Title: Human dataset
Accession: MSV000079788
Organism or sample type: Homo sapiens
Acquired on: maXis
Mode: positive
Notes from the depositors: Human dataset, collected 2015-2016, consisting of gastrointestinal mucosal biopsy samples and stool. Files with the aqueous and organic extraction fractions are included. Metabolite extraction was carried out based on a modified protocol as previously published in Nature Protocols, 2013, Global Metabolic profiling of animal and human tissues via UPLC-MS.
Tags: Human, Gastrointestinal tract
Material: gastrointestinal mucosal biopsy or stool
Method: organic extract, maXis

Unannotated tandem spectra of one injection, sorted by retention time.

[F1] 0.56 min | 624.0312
m/z | intensidad (%)
289.943 | 1
331.953 | 2
351.958 | 1
373.963 | 1
393.969 | 3
413.974 | 2
415.971 | 2
455.986 | 3
475.991 | 3
477.988 | 5
540.004 | 12
541.006 | 2
558.014 | 4
622.029 | 100
624.032 | 2

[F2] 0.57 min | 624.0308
m/z | intensidad (%)
331.952 | 2
351.959 | 1
393.969 | 4
413.975 | 2
415.970 | 2
455.985 | 3
457.982 | 1
475.992 | 3
477.988 | 5
540.004 | 13
541.006 | 2
558.013 | 4
622.028 | 100
624.030 | 2

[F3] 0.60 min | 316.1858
m/z | intensidad (%)
102.089 | 15
112.902 | 11
115.045 | 12
116.967 | 11
128.074 | 11
141.962 | 12
142.057 | 11
142.980 | 15
145.053 | 11
147.078 | 11
153.019 | 11
153.101 | 18
155.084 | 12
155.974 | 13
156.068 | 12
167.125 | 12
169.133 | 20
169.957 | 12
171.113 | 23
174.066 | 12
179.060 | 18
181.079 | 11
182.095 | 13
185.161 | 25
192.028 | 14
192.993 | 11
199.105 | 16
208.023 | 13
215.137 | 100
216.150 | 16
220.011 | 13
225.097 | 11
228.853 | 11
242.197 | 12
245.905 | 14
254.154 | 11

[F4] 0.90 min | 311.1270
m/z | intensidad (%)
96.081 | 11
114.091 | 46
115.096 | 12
123.040 | 11
141.052 | 30
150.054 | 23
152.037 | 22
158.006 | 8
158.064 | 10
159.061 | 50
168.009 | 9
170.048 | 56
176.976 | 8
186.021 | 24
188.058 | 29
196.016 | 9
198.043 | 100
198.094 | 73
199.048 | 17
203.047 | 17
204.031 | 30
206.068 | 11
206.097 | 10
216.054 | 99
227.052 | 12
234.064 | 28
252.089 | 9
271.069 | 10
281.092 | 33
282.096 | 7
283.092 | 16
285.092 | 10
298.105 | 9
299.104 | 66
300.107 | 11
307.112 | 8

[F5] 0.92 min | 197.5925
m/z | intensidad (%)
96.080 | 17
96.962 | 12
97.996 | 10
98.976 | 12
99.984 | 12
109.097 | 9
113.962 | 19
114.089 | 22
115.007 | 9
117.933 | 10
125.999 | 12
135.943 | 12
137.976 | 9
139.008 | 10
141.021 | 12
141.049 | 15
142.066 | 13
150.053 | 12
151.077 | 23
152.037 | 32
153.007 | 9
154.076 | 12
154.977 | 11
164.067 | 12
165.993 | 11
166.016 | 11
168.010 | 41
169.017 | 15
170.050 | 32
170.080 | 12
171.057 | 17
181.015 | 10
185.038 | 17
186.019 | 100
188.057 | 21
196.014 | 24

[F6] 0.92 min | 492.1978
m/z | intensidad (%)
136.072 | 6
152.038 | 7
152.058 | 6
170.049 | 17
172.043 | 92
173.047 | 8
188.058 | 8
190.055 | 100
191.063 | 7
208.065 | 49
209.073 | 4
226.076 | 5
265.120 | 17
265.986 | 11
266.030 | 32
266.128 | 4
282.065 | 4
283.131 | 55
283.997 | 11
284.042 | 39
284.137 | 8
285.045 | 5
285.128 | 66
286.133 | 6
299.109 | 4
301.140 | 19
302.051 | 49
303.138 | 62
304.140 | 10
305.144 | 6
320.058 | 4
379.113 | 44
380.115 | 5
397.123 | 32
398.128 | 4
470.285 | 4

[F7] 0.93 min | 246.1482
m/z | intensidad (%)
96.079 | 4
97.083 | 3
114.091 | 18
115.094 | 3
121.046 | 2
128.018 | 3
132.118 | 3
133.064 | 9
135.060 | 3
136.073 | 43
136.953 | 3
142.070 | 21
144.065 | 4
151.074 | 100
151.179 | 2
152.038 | 26
152.064 | 3
153.039 | 3
154.039 | 3
154.088 | 2
156.030 | 4
157.829 | 2
160.081 | 35
170.048 | 47
171.049 | 6
172.067 | 3
174.040 | 4
188.059 | 26
188.093 | 4
189.061 | 7
195.106 | 2
199.113 | 14
206.069 | 19
208.116 | 3
210.125 | 2
224.075 | 3

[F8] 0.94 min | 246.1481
m/z | intensidad (%)
51.007 | 3
96.079 | 7
105.069 | 3
114.091 | 20
115.094 | 4
124.007 | 3
130.050 | 3
130.976 | 3
133.064 | 15
136.073 | 48
142.069 | 32
143.070 | 3
151.075 | 100
152.039 | 27
153.073 | 3
160.080 | 42
166.016 | 3
170.048 | 56
170.143 | 3
171.050 | 8
177.111 | 2
182.001 | 3
186.047 | 3
188.030 | 2
188.059 | 43
189.058 | 3
190.107 | 3
191.071 | 3
192.119 | 3
199.110 | 8
200.113 | 3
205.053 | 3
206.069 | 13
224.005 | 3
229.091 | 3
238.129 | 3

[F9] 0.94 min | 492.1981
m/z | intensidad (%)
136.074 | 5
152.038 | 8
170.046 | 11
172.044 | 72
173.048 | 9
174.076 | 3
188.061 | 13
190.054 | 100
191.057 | 12
208.064 | 45
265.121 | 20
265.988 | 8
266.030 | 21
266.129 | 3
267.032 | 6
282.065 | 4
283.131 | 39
283.999 | 10
284.040 | 46
284.133 | 7
285.040 | 5
285.128 | 50
286.132 | 11
301.142 | 26
302.053 | 35
302.139 | 4
303.056 | 10
303.137 | 51
304.140 | 13
321.152 | 5
379.073 | 4
379.113 | 46
380.115 | 9
397.125 | 45
397.197 | 4
398.125 | 4

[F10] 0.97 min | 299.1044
m/z | intensidad (%)
100.970 | 13
110.073 | 15
114.091 | 21
129.100 | 14
130.052 | 12
133.063 | 21
140.005 | 16
142.070 | 24
151.075 | 100
155.104 | 13
155.979 | 12
156.984 | 21
157.075 | 13
159.012 | 16
160.082 | 47
162.006 | 13
170.026 | 12
170.048 | 35
171.977 | 12
173.032 | 12
184.865 | 13
186.021 | 20
187.024 | 17
194.817 | 12
197.035 | 12
197.088 | 17
207.033 | 12
210.128 | 15
216.054 | 19
228.066 | 12
245.064 | 12
249.024 | 17
257.239 | 13
279.115 | 13
283.133 | 16
299.106 | 16

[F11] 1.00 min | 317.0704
m/z | intensidad (%)
114.089 | 18
128.112 | 11
144.081 | 24
146.059 | 55
147.060 | 12
150.053 | 9
151.078 | 15
158.076 | 10
159.061 | 33
159.090 | 19
170.049 | 11
186.021 | 9
188.070 | 100
189.074 | 23
198.040 | 9
202.107 | 12
203.986 | 44
205.096 | 14
206.095 | 18
207.101 | 9
210.064 | 9
214.016 | 15
217.132 | 12
220.080 | 10
221.997 | 64
223.000 | 9
223.996 | 15
232.026 | 9
250.890 | 14
251.128 | 10
282.099 | 22
286.166 | 9
289.096 | 10
298.097 | 14
299.104 | 16
307.114 | 11

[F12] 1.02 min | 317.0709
m/z | intensidad (%)
96.080 | 15
114.092 | 12
118.068 | 13
120.079 | 13
131.977 | 10
136.076 | 15
144.078 | 18
146.060 | 65
151.075 | 16
158.065 | 12
159.060 | 18
159.091 | 22
169.072 | 11
183.077 | 18
186.017 | 12
188.070 | 100
189.074 | 17
192.078 | 9
194.077 | 10
197.087 | 20
200.001 | 12
202.067 | 12
203.987 | 38
205.096 | 19
205.982 | 12
206.094 | 44
221.997 | 74
222.068 | 10
223.999 | 13
252.091 | 14
280.082 | 12
282.101 | 26
289.108 | 9
294.108 | 10
299.100 | 10
307.107 | 24

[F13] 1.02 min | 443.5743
m/z | intensidad (%)
136.060 | 7
142.017 | 12
170.027 | 25
171.028 | 22
186.020 | 13
188.018 | 8
188.038 | 11
189.038 | 8
208.067 | 8
214.014 | 29
215.020 | 21
232.025 | 29
233.029 | 29
234.029 | 10
236.022 | 7
251.058 | 13
253.084 | 9
268.944 | 8
269.947 | 7
281.094 | 26
282.097 | 28
283.093 | 44
284.098 | 7
285.089 | 8
298.093 | 8
299.104 | 70
300.107 | 100
301.107 | 36
302.109 | 10
303.098 | 18
305.116 | 13
306.111 | 7
328.104 | 11
334.004 | 7
336.021 | 9
386.032 | 7

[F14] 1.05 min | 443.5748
m/z | intensidad (%)
136.069 | 9
152.036 | 18
170.026 | 39
171.029 | 10
186.015 | 12
187.016 | 8
188.036 | 35
188.057 | 9
189.040 | 24
190.036 | 8
190.054 | 9
214.015 | 42
215.020 | 29
216.058 | 9
227.070 | 8
232.027 | 37
233.040 | 21
251.057 | 17
252.060 | 9
268.940 | 9
281.093 | 27
282.096 | 39
283.094 | 51
285.090 | 23
286.955 | 10
299.104 | 92
300.108 | 100
300.145 | 9
301.106 | 62
302.111 | 20
303.097 | 26
306.106 | 8
327.098 | 23
328.102 | 25
329.104 | 11
416.029 | 9

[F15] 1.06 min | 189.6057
m/z | intensidad (%)
95.016 | 12
96.080 | 11
103.978 | 10
108.945 | 16
114.090 | 9
115.011 | 13
115.054 | 16
116.066 | 10
117.066 | 9
129.963 | 11
137.983 | 10
138.048 | 12
139.983 | 10
142.019 | 12
142.064 | 12
143.074 | 11
144.075 | 10
150.061 | 11
151.074 | 13
152.036 | 56
152.907 | 15
153.080 | 10
155.860 | 11
155.976 | 10
158.206 | 11
162.080 | 14
164.909 | 20
165.980 | 11
168.007 | 11
168.035 | 14
170.047 | 100
171.001 | 12
176.091 | 16
186.019 | 16
187.039 | 10
188.061 | 16

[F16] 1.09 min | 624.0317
m/z | intensidad (%)
287.949 | 1
289.942 | 1
329.958 | 1
331.952 | 2
393.968 | 4
413.976 | 2
415.971 | 2
455.987 | 3
475.992 | 3
477.988 | 6
540.005 | 13
541.006 | 1
558.015 | 4
622.029 | 100
624.032 | 3

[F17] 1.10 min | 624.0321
m/z | intensidad (%)
331.954 | 2
351.960 | 1
393.969 | 3
413.976 | 2
415.971 | 2
455.987 | 3
475.992 | 3
477.988 | 6
540.005 | 11
541.006 | 2
558.014 | 4
622.029 | 100
624.032 | 3

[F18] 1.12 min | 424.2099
m/z | intensidad (%)
152.036 | 5
170.048 | 9
171.053 | 1
188.059 | 5
198.044 | 99
199.047 | 8
202.036 | 1
206.072 | 3
216.054 | 100
217.056 | 8
218.055 | 2
234.065 | 32
235.067 | 3
265.123 | 3
280.998 | 1
283.133 | 2
311.127 | 24
312.130 | 6
313.125 | 3
314.115 | 1
329.138 | 6
330.135 | 1
332.208 | 1

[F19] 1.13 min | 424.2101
m/z | intensidad (%)
152.038 | 4
168.037 | 1
170.048 | 10
172.047 | 1
188.059 | 6
198.043 | 94
199.047 | 9
200.043 | 1
206.070 | 4
216.054 | 100
217.057 | 7
218.056 | 2
234.064 | 31
235.069 | 2
265.117 | 1
283.132 | 3
298.099 | 1
301.148 | 1
307.113 | 2
311.127 | 20
311.195 | 1
312.131 | 4
329.137 | 8
330.140 | 2
331.213 | 1

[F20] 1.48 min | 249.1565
m/z | intensidad (%)
84.001 | 7
97.957 | 6
101.933 | 5
113.958 | 5
114.107 | 6
115.959 | 38
116.959 | 6
131.972 | 6
133.974 | 11
136.072 | 100
137.074 | 16
138.081 | 8
149.105 | 8
151.146 | 6
157.018 | 5
165.021 | 10
168.917 | 6
170.056 | 9
170.108 | 6
171.925 | 6
177.063 | 5
177.996 | 5
180.986 | 5
181.015 | 7
186.928 | 6
187.069 | 8
188.917 | 8
189.904 | 7
192.993 | 7
197.903 | 5
203.876 | 8
205.084 | 9
206.924 | 8
206.996 | 7
210.067 | 5
217.885 | 5

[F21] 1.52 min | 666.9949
m/z | intensidad (%)
167.067 | 10
203.972 | 9
268.043 | 7
285.121 | 7
316.985 | 8
331.943 | 8
332.835 | 7
341.239 | 7
343.180 | 7
382.121 | 9
386.204 | 8
406.885 | 6
431.190 | 7
451.015 | 6
455.969 | 9
458.462 | 7
472.006 | 9
477.986 | 10
494.137 | 11
495.977 | 7
526.942 | 6
527.133 | 6
538.013 | 8
540.003 | 9
541.012 | 8
551.127 | 6
562.110 | 10
602.012 | 12
621.333 | 8
622.025 | 100
623.032 | 22
623.143 | 7
624.037 | 8
625.512 | 8
626.313 | 7
639.143 | 7

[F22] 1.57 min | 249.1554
m/z | intensidad (%)
69.092 | 7
102.019 | 6
104.957 | 7
106.027 | 6
107.102 | 8
114.985 | 7
115.957 | 19
120.077 | 7
126.066 | 7
128.941 | 8
131.949 | 5
132.974 | 9
133.966 | 7
136.072 | 100
136.930 | 9
139.007 | 6
151.988 | 8
154.923 | 7
159.986 | 6
165.120 | 7
167.916 | 8
176.968 | 5
178.927 | 8
180.006 | 6
181.133 | 10
184.987 | 9
187.872 | 5
187.929 | 6
201.962 | 9
202.015 | 8
220.044 | 5
220.068 | 6
221.072 | 6
221.116 | 9
228.970 | 10

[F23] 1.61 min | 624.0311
m/z | intensidad (%)
289.941 | 1
290.926 | 1
331.953 | 2
351.959 | 2
393.969 | 3
413.975 | 2
415.970 | 2
455.985 | 3
457.982 | 1
475.991 | 3
477.987 | 5
540.004 | 12
541.006 | 2
558.014 | 4
622.029 | 100
624.032 | 2

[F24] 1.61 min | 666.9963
m/z | intensidad (%)
136.059 | 6
137.076 | 7
147.952 | 8
248.982 | 6
259.043 | 7
281.165 | 6
290.930 | 6
291.928 | 6
328.231 | 9
331.951 | 6
333.953 | 6
349.187 | 8
385.400 | 8
401.275 | 6
413.988 | 6
435.037 | 7
440.410 | 7
447.858 | 6
455.983 | 9
475.996 | 6
477.987 | 8
509.925 | 8
540.001 | 26
558.074 | 7
562.016 | 9
573.216 | 8
581.843 | 6
582.013 | 7
588.927 | 7
602.013 | 11
613.913 | 8
622.024 | 100
623.028 | 19
623.148 | 10
625.025 | 10
650.114 | 6

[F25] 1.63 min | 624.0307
m/z | intensidad (%)
289.942 | 1
331.953 | 2
393.969 | 3
413.975 | 2
415.971 | 2
455.986 | 3
475.992 | 3
477.988 | 5
540.004 | 12
541.007 | 2
558.014 | 4
622.028 | 100
624.033 | 3

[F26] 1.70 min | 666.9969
m/z | intensidad (%)
135.031 | 5
136.082 | 6
161.071 | 5
245.930 | 4
280.941 | 5
313.372 | 5
329.991 | 6
339.204 | 4
363.971 | 4
393.978 | 4
408.281 | 5
424.747 | 4
433.992 | 6
443.009 | 4
443.942 | 5
445.968 | 4
448.317 | 7
449.880 | 5
455.989 | 4
458.467 | 4
477.985 | 11
478.054 | 4
495.149 | 4
534.838 | 4
540.002 | 20
541.991 | 5
602.017 | 12
602.111 | 6
614.741 | 5
621.200 | 7
622.027 | 100
622.148 | 7
623.027 | 11
623.094 | 5
624.032 | 8
624.071 | 5

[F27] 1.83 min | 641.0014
m/z | intensidad (%)
143.877 | 9
163.007 | 10
224.969 | 9
226.050 | 10
235.937 | 11
274.947 | 9
287.982 | 9
290.981 | 13
310.710 | 12
313.080 | 9
317.991 | 8
325.948 | 15
330.215 | 9
349.001 | 10
357.162 | 10
370.963 | 9
393.970 | 9
399.187 | 10
435.975 | 8
505.786 | 9
507.437 | 9
518.095 | 10
522.011 | 11
529.331 | 9
538.017 | 12
540.010 | 14
541.468 | 10
562.299 | 11
563.001 | 9
565.164 | 9
582.008 | 12
602.020 | 100
603.019 | 20
604.028 | 9
619.966 | 9
622.087 | 9

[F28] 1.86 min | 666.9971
m/z | intensidad (%)
152.054 | 5
167.016 | 6
198.012 | 6
198.040 | 6
201.053 | 6
215.121 | 6
280.951 | 7
288.971 | 6
295.187 | 6
309.051 | 6
328.905 | 6
335.163 | 6
373.980 | 7
379.220 | 5
411.484 | 6
413.967 | 6
415.964 | 7
426.292 | 5
455.038 | 6
455.985 | 11
476.018 | 6
477.990 | 6
507.871 | 5
529.816 | 6
540.006 | 14
541.011 | 6
551.426 | 6
559.009 | 10
602.028 | 8
622.025 | 100
622.112 | 6
622.964 | 7
623.036 | 24
623.163 | 6
624.025 | 8
649.988 | 7

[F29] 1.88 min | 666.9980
m/z | intensidad (%)
93.874 | 7
135.029 | 6
136.063 | 6
144.066 | 6
152.056 | 7
188.024 | 6
207.983 | 6
274.930 | 6
291.008 | 7
303.995 | 6
312.043 | 7
348.118 | 6
389.049 | 6
393.970 | 9
439.539 | 9
449.998 | 6
457.973 | 7
460.251 | 6
463.006 | 7
468.131 | 6
477.986 | 11
478.245 | 9
518.000 | 6
519.979 | 10
539.999 | 16
540.055 | 6
545.862 | 6
559.033 | 6
561.999 | 7
575.064 | 6
582.014 | 6
602.018 | 10
603.020 | 7
622.025 | 100
623.030 | 13
650.494 | 6

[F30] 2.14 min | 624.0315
m/z | intensidad (%)
289.942 | 1
331.953 | 2
351.958 | 2
393.969 | 3
413.975 | 2
415.971 | 2
455.986 | 2
475.992 | 3
477.988 | 6
540.005 | 14
541.006 | 2
558.015 | 4
622.029 | 100
624.031 | 2

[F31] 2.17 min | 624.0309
m/z | intensidad (%)
269.935 | 1
331.954 | 2
351.959 | 1
393.969 | 4
413.975 | 2
415.970 | 2
455.986 | 3
475.991 | 4
477.988 | 5
540.005 | 12
541.007 | 2
558.014 | 4
622.029 | 100
624.032 | 2

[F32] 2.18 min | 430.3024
m/z | intensidad (%)
110.067 | 16
114.094 | 10
116.991 | 8
129.102 | 100
130.047 | 8
130.104 | 12
132.063 | 8
144.104 | 11
145.103 | 10
164.898 | 8
167.116 | 8
169.142 | 8
171.149 | 9
194.898 | 9
197.162 | 11
198.128 | 9
199.068 | 11
203.987 | 17
221.098 | 9
221.999 | 11
225.047 | 11
225.076 | 10
225.159 | 9
241.076 | 18
242.181 | 10
243.196 | 12
270.185 | 14
315.045 | 10
317.218 | 11
322.148 | 9
336.898 | 8
355.276 | 18
366.022 | 8
384.168 | 8
399.723 | 9
430.298 | 9

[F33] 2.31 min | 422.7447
m/z | intensidad (%)
104.052 | 28
110.095 | 26
115.081 | 27
129.098 | 51
130.082 | 24
140.079 | 25
141.096 | 31
144.002 | 28
147.107 | 73
152.104 | 30
157.104 | 33
159.108 | 29
162.015 | 29
179.044 | 28
181.125 | 30
183.109 | 27
197.122 | 26
201.097 | 25
201.117 | 45
211.148 | 84
223.110 | 25
227.133 | 50
228.176 | 25
239.143 | 53
240.151 | 29
244.158 | 83
256.171 | 25
280.147 | 25
312.196 | 47
313.187 | 52
313.228 | 45
329.216 | 28
339.202 | 25
357.214 | 100
360.187 | 28
422.744 | 27

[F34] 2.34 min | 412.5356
m/z | intensidad (%)
91.048 | 6
119.043 | 7
129.095 | 43
130.078 | 13
136.068 | 100
137.071 | 8
142.079 | 6
147.104 | 17
155.108 | 25
157.122 | 14
181.123 | 6
182.119 | 9
183.102 | 9
185.118 | 18
187.097 | 38
193.086 | 49
194.088 | 7
200.129 | 8
201.109 | 6
211.134 | 6
215.089 | 6
221.079 | 17
240.120 | 11
243.168 | 10
251.086 | 6
258.129 | 38
259.130 | 8
276.141 | 14
279.082 | 14
295.195 | 11
313.206 | 6
314.207 | 6
336.100 | 15
342.193 | 6
384.238 | 17
385.241 | 8

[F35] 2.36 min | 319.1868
m/z | intensidad (%)
110.063 | 100
111.065 | 12
112.077 | 27
123.046 | 33
136.069 | 11
137.072 | 20
138.052 | 11
140.070 | 26
143.108 | 9
146.059 | 10
147.100 | 12
153.089 | 10
155.082 | 13
157.096 | 11
165.062 | 9
166.049 | 21
180.078 | 12
185.087 | 10
192.110 | 10
204.107 | 10
208.126 | 11
213.117 | 28
218.075 | 11
220.093 | 11
225.094 | 13
225.154 | 25
235.103 | 39
242.174 | 10
253.144 | 11
267.740 | 10
270.155 | 12
271.156 | 12
277.118 | 48
288.178 | 25
294.148 | 22
312.154 | 10

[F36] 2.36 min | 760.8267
m/z | intensidad (%)
130.040 | 8
141.092 | 15
169.084 | 31
195.061 | 12
213.072 | 29
240.116 | 46
241.063 | 29
241.120 | 6
258.125 | 7
259.073 | 13
298.117 | 7
311.150 | 9
316.091 | 12
324.094 | 13
332.120 | 9
337.163 | 8
342.104 | 100
343.107 | 21
360.114 | 29
408.193 | 9
413.136 | 72
414.138 | 16
415.138 | 6
426.201 | 8
431.144 | 38
432.146 | 5
444.212 | 31
445.215 | 10
479.221 | 9
541.258 | 29
542.261 | 11
545.758 | 13
546.259 | 13
612.288 | 21
613.293 | 9
683.323 | 9

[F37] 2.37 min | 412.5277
m/z | intensidad (%)
102.046 | 19
110.061 | 14
119.039 | 14
120.076 | 20
129.093 | 61
130.041 | 17
130.077 | 26
136.064 | 100
137.069 | 24
141.092 | 20
142.074 | 16
143.111 | 15
155.108 | 28
156.105 | 13
172.133 | 15
183.098 | 13
185.115 | 17
187.055 | 16
187.094 | 53
193.083 | 44
211.130 | 20
213.096 | 16
215.124 | 15
221.076 | 14
237.116 | 21
243.072 | 14
244.068 | 15
256.147 | 19
258.125 | 21
266.084 | 16
279.075 | 19
295.179 | 14
313.201 | 18
336.093 | 15
375.196 | 15
384.229 | 19

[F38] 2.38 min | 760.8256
m/z | intensidad (%)
141.093 | 14
169.085 | 49
195.063 | 12
213.071 | 25
240.117 | 55
241.065 | 22
241.116 | 11
258.126 | 8
259.072 | 19
266.129 | 8
276.135 | 8
283.155 | 9
298.119 | 8
311.147 | 14
316.090 | 8
324.094 | 15
337.160 | 15
342.104 | 100
343.108 | 22
360.111 | 32
361.115 | 9
385.141 | 7
408.195 | 18
413.135 | 56
414.139 | 7
426.204 | 7
431.143 | 22
444.211 | 29
451.233 | 9
479.225 | 9
541.257 | 19
542.260 | 8
545.756 | 15
546.759 | 7
612.287 | 30
683.320 | 10

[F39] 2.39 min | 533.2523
m/z | intensidad (%)
129.091 | 20
142.109 | 7
143.106 | 7
145.050 | 24
157.085 | 11
169.084 | 10
173.115 | 100
174.116 | 14
185.115 | 8
187.094 | 22
187.131 | 10
188.090 | 12
197.112 | 10
198.071 | 8
201.108 | 69
203.126 | 14
213.105 | 21
214.109 | 7
216.120 | 10
226.101 | 22
244.110 | 51
245.112 | 8
264.116 | 9
284.141 | 9
290.150 | 18
312.166 | 12
313.127 | 39
314.128 | 11
327.140 | 15
328.143 | 11
331.133 | 34
398.210 | 11
408.188 | 9
416.220 | 12
426.202 | 16
444.215 | 11

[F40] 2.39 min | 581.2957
m/z | intensidad (%)
102.046 | 9
110.062 | 53
111.067 | 9
129.090 | 27
131.107 | 12
136.066 | 13
178.120 | 44
197.114 | 11
199.092 | 10
199.169 | 11
201.067 | 12
214.142 | 13
223.138 | 100
223.177 | 9
224.141 | 11
242.131 | 33
243.135 | 11
251.132 | 83
252.135 | 24
284.141 | 10
313.163 | 9
329.137 | 10
344.146 | 13
345.159 | 10
361.171 | 71
362.171 | 23
363.728 | 12
372.147 | 10
379.180 | 33
380.176 | 14
425.691 | 9
448.272 | 8
502.683 | 9
540.135 | 9
563.284 | 14
581.297 | 35
